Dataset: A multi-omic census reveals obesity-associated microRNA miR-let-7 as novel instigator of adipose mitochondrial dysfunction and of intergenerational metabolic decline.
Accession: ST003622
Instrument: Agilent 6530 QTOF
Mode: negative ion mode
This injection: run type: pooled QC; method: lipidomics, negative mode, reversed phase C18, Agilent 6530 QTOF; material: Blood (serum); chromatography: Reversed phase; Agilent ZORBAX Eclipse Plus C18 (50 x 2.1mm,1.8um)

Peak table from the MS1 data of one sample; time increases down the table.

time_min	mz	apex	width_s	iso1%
7.83	1011.762	1.6e3	7	-
7.83	367.362	1.4e3	15	-
7.84	282.255	1.7e3	73	-
7.84	284.271	1.2e3	50	-
7.85	738.661	2.4e3	11	57
7.85	319.234	1.1e3	48	-
7.86	227.205	1.5e3	44	-
7.87	321.003	1.7e3	4	-
7.90	155.010	2.0e3	4	-
7.91	531.000	1.5e3	12	-
7.92	101.007	1.6e3	6	-
7.92	956.972	1.3e3	3	-
7.92	311.172	1.3e3	11	-
7.93	195.091	1.2e3	6	-
7.94	321.008	1.7e3	5	-
7.95	202.038	1.2e3	3	-
7.95	299.147	1.1e3	7	-
7.95	223.144	2.2e3	14	-
7.96	155.004	2.4e3	4	-
7.96	130.949	1.3e3	5	-
7.96	234.981	1.1e3	8	-
7.98	239.002	1.1e3	11	-
7.99	155.032	1.4e3	4	-
8.00	526.991	1.4e3	28	-
8.00	765.627	1.2e3	9	-
8.00	151.005	1.3e3	8	-
8.00	499.037	1.2e3	11	-
8.01	531.007	1.4e3	14	-
8.01	365.033	1.3e3	17	-
8.01	751.010	1.3e3	69	-
8.02	113.108	1.2e3	3	-
8.02	240.980	1.2e3	5	-
8.03	240.100	1.2e3	14	-
8.04	722.667	2.4e3	11	62
8.04	288.028	1.4e3	3	-
8.05	684.979	1.1e3	36	-
8.05	736.629	2.1e3	6	-
8.05	225.021	1.4e3	12	-
8.05	660.590	1.4e3	7	-
8.05	202.990	1.1e3	17	-
8.07	151.002	1.4e3	20	-
8.08	658.591	3.0e3	7	46
8.08	529.650	2.1e3	3	-
8.08	447.026	1.3e3	8	-
8.08	786.677	1.2e3	8	-
8.08	202.036	1.2e3	9	-
8.09	664.626	2.0e3	10	-
8.09	403.008	1.5e3	57	-
8.09	307.032	1.4e3	12	-
8.09	367.001	1.3e3	9	-
8.10	482.153	1.2e3	15	-
8.10	309.179	2.3e3	26	-
8.10	221.002	1.7e3	38	-
8.10	239.001	1.1e3	7	-
8.12	756.669	1.9e3	8	51
8.12	826.626	1.8e3	8	77
8.12	182.994	1.2e3	12	-
8.12	195.084	1.1e3	6	-
8.12	810.662	1.1e3	4	-
8.13	155.008	2.3e3	8	-
8.13	587.005	1.4e3	70	-
8.13	806.650	1.3e3	9	-
8.13	782.652	1.3e3	7	-
8.13	762.625	1.2e3	7	70
8.13	732.633	1.1e3	7	-
8.14	698.626	1.8e3	3	-
8.14	203.031	1.6e3	7	-
8.15	531.000	1.3e3	4	-
8.15	692.649	1.3e3	5	56
8.15	423.137	1.2e3	4	-
8.15	365.036	1.3e3	6	-
8.16	724.646	2.1e3	6	72
8.16	179.060	1.6e3	83	-
8.16	755.660	1.1e3	11	-
8.17	724.652	2.4e3	10	-
8.17	283.034	2.3e3	8	-
8.17	753.680	2.0e3	8	55
8.17	202.035	1.2e3	2	-
8.17	134.050	1.2e3	29	-
8.18	1012.773	2.7e3	7	70
8.18	337.233	1.4e3	14	-
8.19	731.011	1.1e3	22	-
8.20	988.774	2.7e3	7	64
8.20	101.006	2.3e3	21	-
8.21	283.037	2.3e3	30	-
8.21	202.039	1.3e3	3	-
8.22	1647.981	2.2e3	3	-
8.22	376.106	2.0e3	23	-
8.22	233.032	1.6e3	4	-
8.22	219.007	1.5e3	12	-
8.22	523.006	1.2e3	12	-
8.23	983.013	1.6e3	16	-
8.23	365.033	1.4e3	10	-
8.23	965.999	1.4e3	49	-
8.23	301.012	1.3e3	16	-
8.23	269.252	1.2e3	3	-
8.24	422.138	2.2e3	7	-
8.24	376.103	1.7e3	5	-
8.24	155.030	1.3e3	6	-
8.24	720.649	1.1e3	10	59
8.24	1014.789	1.7e3	16	-
8.24	415.309	1.6e3	111	-
8.24	806.995	1.1e3	36	-
8.25	447.025	1.3e3	4	-
8.25	340.127	1.2e3	5	-
8.26	321.006	2.1e3	24	-
8.26	212.102	1.1e3	6	-
8.28	499.174	1.4e3	26	-
8.28	403.125	1.2e3	9	-
8.28	478.995	1.1e3	33	-
8.29	430.161	1.5e3	23	-
8.29	367.004	1.4e3	8	-
8.29	401.137	1.3e3	18	-
8.29	239.004	1.1e3	16	-
8.29	309.178	2.4e3	31	-
8.30	305.219	2.6e3	30	-
8.30	441.003	1.4e3	24	-
8.31	421.161	1.8e3	89	-
8.31	225.018	1.4e3	13	-
8.31	138.024	1.3e3	37	-
8.31	1015.792	1.2e3	10	51
8.32	155.032	1.4e3	4	-
8.32	203.031	1.4e3	17	-
8.32	307.030	1.1e3	12	-
8.33	223.144	2.3e3	3	-
8.33	280.983	2.0e3	42	-
8.34	447.033	1.2e3	8	-
8.34	146.976	1.1e3	12	-
8.34	240.982	1.3e3	28	-
8.34	159.113	1.1e3	17	-
8.34	240.104	1.1e3	6	-
8.35	113.075	2.3e3	5	-
8.35	128.038	1.1e3	25	-
8.36	288.024	1.6e3	8	-
8.38	697.653	2.1e3	9	-
8.38	130.948	1.5e3	119	-
8.38	824.662	1.4e3	11	55
8.38	409.314	1.4e3	34	-
8.38	477.469	1.3e3	9	46
8.38	505.002	1.3e3	73	-
8.38	375.181	1.2e3	43	-
8.38	397.229	1.1e3	7	-
8.39	240.100	1.3e3	6	-
8.39	269.248	1.1e3	10	-
8.39	269.091	1.7e3	6	-
8.39	672.606	1.3e3	8	-
8.40	680.651	2.1e3	10	70
8.40	746.644	1.4e3	10	-
8.40	523.002	1.2e3	11	-
8.41	741.679	1.5e3	13	-
8.41	234.981	1.3e3	18	-
8.41	366.999	1.1e3	4	-
8.42	794.650	1.5e3	12	-
8.42	138.027	1.2e3	5	-
8.42	160.060	1.1e3	3	-
8.42	690.997	1.1e3	64	-
8.43	365.035	1.5e3	8	-
8.43	716.632	1.4e3	10	-
8.44	766.689	1.2e3	12	-
8.44	356.966	1.1e3	3	-
8.44	202.035	1.4e3	4	-
8.44	710.020	1.3e3	5	-
8.44	678.640	1.3e3	10	-
8.47	155.008	2.7e3	12	-
8.47	587.005	1.5e3	26	-
8.48	269.095	1.6e3	6	-
8.49	401.139	1.1e3	5	-
8.49	284.271	1.1e3	19	-
8.51	160.063	1.1e3	12	-
8.51	203.104	1.1e3	30	-
8.52	710.025	1.5e3	39	-
8.53	223.144	2.5e3	5	-
8.53	146.974	1.2e3	7	-
8.54	195.087	1.3e3	10	-
8.54	724.997	1.2e3	86	-
8.55	409.314	1.4e3	12	-
8.55	397.230	1.2e3	8	-
8.55	430.164	1.1e3	4	-
8.55	240.103	1.1e3	2	-
8.56	297.086	1.5e3	49	-
8.57	269.248	1.1e3	5	-
8.58	121.035	1.6e3	29	-
8.58	240.099	1.1e3	3	-
8.60	269.092	1.6e3	6	-
8.60	423.145	1.1e3	6	-
8.61	340.128	1.4e3	26	-
8.63	482.155	1.3e3	24	-
8.63	1040.806	1.1e3	5	59
8.63	359.001	2.5e3	203	-
8.63	225.024	1.4e3	6	-
8.63	202.037	1.3e3	11	-
8.64	447.035	1.6e3	24	-
8.64	375.181	1.2e3	11	-
8.64	487.305	1.1e3	25	-
8.65	219.010	1.6e3	44	-
8.65	198.979	1.1e3	30	-
8.67	155.004	2.4e3	11	-
8.67	195.087	1.5e3	16	-
8.67	301.014	1.2e3	19	-
8.68	227.206	1.1e3	4	-
8.68	686.620	1.9e3	7	49
8.68	478.990	1.2e3	11	-
8.69	159.080	1.7e3	14	-
8.69	808.667	1.5e3	10	73
8.69	447.028	1.3e3	7	-
8.70	722.668	3.1e3	13	53
8.70	692.657	1.8e3	13	63
8.70	269.250	1.4e3	4	-
8.70	155.032	1.4e3	4	-
8.70	713.645	1.3e3	9	-
8.70	520.974	1.2e3	14	-
8.70	698.627	1.1e3	11	56
8.71	367.005	1.2e3	5	-
8.71	240.101	1.2e3	7	-
8.71	764.641	1.1e3	9	65
8.72	225.020	1.9e3	6	-
8.72	780.707	1.9e3	11	63
8.72	757.669	1.1e3	11	58
8.73	694.670	2.7e3	10	47
8.73	423.137	1.3e3	20	-
8.73	203.030	1.6e3	12	-
8.73	282.255	1.5e3	23	-
8.73	401.141	1.3e3	15	-
8.73	202.988	1.1e3	4	-
8.74	730.647	1.6e3	9	-
8.75	269.094	2.0e3	22	-
8.75	581.028	1.1e3	5	-
8.76	238.999	1.2e3	4	-
8.76	403.124	1.2e3	43	-
8.77	219.007	1.5e3	4	-
8.77	226.000	1.1e3	18	-
8.77	159.116	1.1e3	13	-
8.78	113.074	2.3e3	6	-
8.78	253.035	1.7e3	119	-
8.78	744.998	1.2e3	6	-
8.78	687.004	1.1e3	40	-
8.78	499.173	1.4e3	37	-
8.78	307.026	1.3e3	6	-
8.79	309.177	2.5e3	31	-
8.80	217.127	2.5e3	5	-
8.80	134.049	1.1e3	47	-
8.81	179.060	1.6e3	9	-
8.81	146.975	1.3e3	44	-
8.81	269.249	1.2e3	12	-
8.82	155.009	2.5e3	9	-
8.82	605.006	1.2e3	72	-
8.82	485.008	1.7e3	7	-
8.82	447.029	1.5e3	5	-
8.82	511.348	1.3e3	3	-
8.82	487.306	1.1e3	18	-
8.83	121.035	1.7e3	31	-
8.83	499.034	1.1e3	9	-
8.84	613.006	1.9e3	73	-
8.84	367.003	1.4e3	7	-
8.84	203.030	1.4e3	4	-
8.85	233.035	1.2e3	10	-
8.86	340.129	1.5e3	7	-
8.87	397.230	1.2e3	27	-
8.88	151.003	1.4e3	64	-
8.88	482.154	1.3e3	11	-
8.88	159.113	1.1e3	8	-
8.88	301.015	1.1e3	10	-
8.88	745.004	1.1e3	5	-
8.89	352.216	1.3e3	54	-
8.90	219.010	1.8e3	35	-
8.90	277.190	1.5e3	12	-
8.90	401.140	1.2e3	18	-
8.91	248.965	2.9e3	131	-
8.91	297.087	1.3e3	14	-
8.91	337.236	1.2e3	6	-
8.91	389.030	1.1e3	19	-
8.92	239.001	1.4e3	12	-
8.92	430.159	1.3e3	30	-
8.92	182.993	1.2e3	41	-
8.92	282.258	1.2e3	6	-
8.93	227.206	1.1e3	13	-
8.93	774.675	1.1e3	9	-
8.94	101.006	2.2e3	32	-
8.94	526.992	1.8e3	50	-
8.94	203.033	1.6e3	9	-
8.94	179.062	1.3e3	10	-
8.94	240.100	1.2e3	11	-
8.94	852.695	1.1e3	10	-
8.94	478.995	1.1e3	11	-
8.94	234.980	1.1e3	15	-
8.95	203.106	1.1e3	11	-
8.96	253.038	1.5e3	3	-
8.96	340.126	1.4e3	5	-
8.96	219.008	1.2e3	3	-
8.97	182.995	1.2e3	8	-
8.97	337.231	1.1e3	5	-
8.97	160.064	1.1e3	13	-
8.97	724.681	1.9e3	12	-
8.97	159.081	1.8e3	6	-
8.97	708.680	1.5e3	7	63
8.97	282.255	1.5e3	10	-
8.98	768.708	1.5e3	11	-
8.98	375.182	1.3e3	26	-
8.99	202.034	1.5e3	20	-
8.99	455.101	1.1e3	4	-
9.00	687.006	1.2e3	22	-
9.01	299.149	1.5e3	4	-
9.01	383.175	1.2e3	19	-
9.02	223.145	2.6e3	4	-
9.02	195.089	1.3e3	8	-
9.02	505.501	1.2e3	8	-
9.02	340.131	1.2e3	5	-
9.02	239.005	1.1e3	5	-
9.02	197.968	1.3e3	10	-
9.03	305.219	2.6e3	37	-
9.03	366.999	1.5e3	5	-
9.03	159.112	1.1e3	3	-
9.04	101.003	2.2e3	4	-
9.04	381.234	1.1e3	28	-
9.04	284.995	1.1e3	4	-
9.05	321.006	2.2e3	22	-
9.05	337.235	1.4e3	13	-
9.05	233.035	1.3e3	4	-
9.06	291.204	1.5e3	5	-
9.06	684.980	1.4e3	31	-
9.06	203.030	1.8e3	4	-
9.06	221.002	1.7e3	53	-
9.06	447.029	1.6e3	10	-
9.06	240.104	1.2e3	5	-
9.06	806.997	1.2e3	51	-
9.07	454.122	1.5e3	97	-
9.08	179.061	1.6e3	27	-
9.08	736.682	1.5e3	10	48
9.09	161.049	1.1e3	9	-
9.11	605.006	1.3e3	22	-
9.11	520.971	1.3e3	14	-
9.11	155.006	2.7e3	23	-
9.11	365.033	1.9e3	47	-
9.11	499.037	1.2e3	18	-
9.12	297.088	1.5e3	27	-
9.12	181.074	1.5e3	85	-
9.12	423.142	1.2e3	6	-
9.14	160.061	1.2e3	2	-
9.15	195.084	1.4e3	15	-
9.15	344.983	1.2e3	10	-
9.15	325.187	1.1e3	8	-
9.16	482.154	1.4e3	22	-
9.16	423.136	1.4e3	17	-
9.16	146.972	1.3e3	5	-
9.16	403.120	1.1e3	3	-
9.16	138.024	1.3e3	75	-
9.17	101.006	2.2e3	9	-
9.17	253.037	1.7e3	17	-
9.17	297.084	1.5e3	7	-
9.17	753.716	1.3e3	9	-
9.17	202.990	1.2e3	4	-
9.17	389.025	1.1e3	7	-
9.18	202.037	1.4e3	12	-
9.19	113.075	2.3e3	12	-
9.19	277.188	1.9e3	27	-
9.19	221.003	1.7e3	21	-
9.19	307.032	1.4e3	30	-
9.20	311.173	1.3e3	81	-
9.21	752.712	2.6e3	10	-
9.21	375.182	1.2e3	9	-
9.21	305.218	2.8e3	17	-
9.21	605.007	1.5e3	13	-
9.21	381.233	1.2e3	13	-
9.22	182.994	1.4e3	5	-
9.22	401.138	1.3e3	5	-
9.22	337.230	1.3e3	10	-
9.22	192.961	1.1e3	5	-
9.23	226.000	1.3e3	20	-
9.23	383.020	1.2e3	3	-
9.24	722.701	2.4e3	13	-
9.24	466.312	1.2e3	24	-
9.25	720.686	1.4e3	9	53
9.25	758.678	1.4e3	8	-
9.25	169.064	1.1e3	20	-
9.25	383.180	1.1e3	3	-
9.26	836.700	1.4e3	13	56
9.26	745.004	1.2e3	7	-
9.26	274.966	1.2e3	20	-
9.26	478.995	1.1e3	11	-
9.26	782.724	2.7e3	9	57
9.26	160.062	1.1e3	14	-
9.27	223.144	3.0e3	4	-
9.27	808.739	1.7e3	9	62
9.27	723.706	1.5e3	8	-
9.28	643.005	1.2e3	3	-
9.28	239.005	1.2e3	3	-
9.29	155.032	1.4e3	3	-
9.30	447.032	1.8e3	30	-
9.30	325.184	1.1e3	14	-
9.31	234.980	1.2e3	15	-
9.31	269.249	1.1e3	24	-
9.31	282.976	1.1e3	9	-
9.31	101.004	2.4e3	12	-
9.31	523.006	1.7e3	77	-
9.31	182.993	1.5e3	21	-
9.31	382.138	1.1e3	14	-
9.32	113.075	2.1e3	5	-
9.32	403.128	1.3e3	6	-
9.33	225.021	1.8e3	14	-
9.33	367.002	1.6e3	4	-
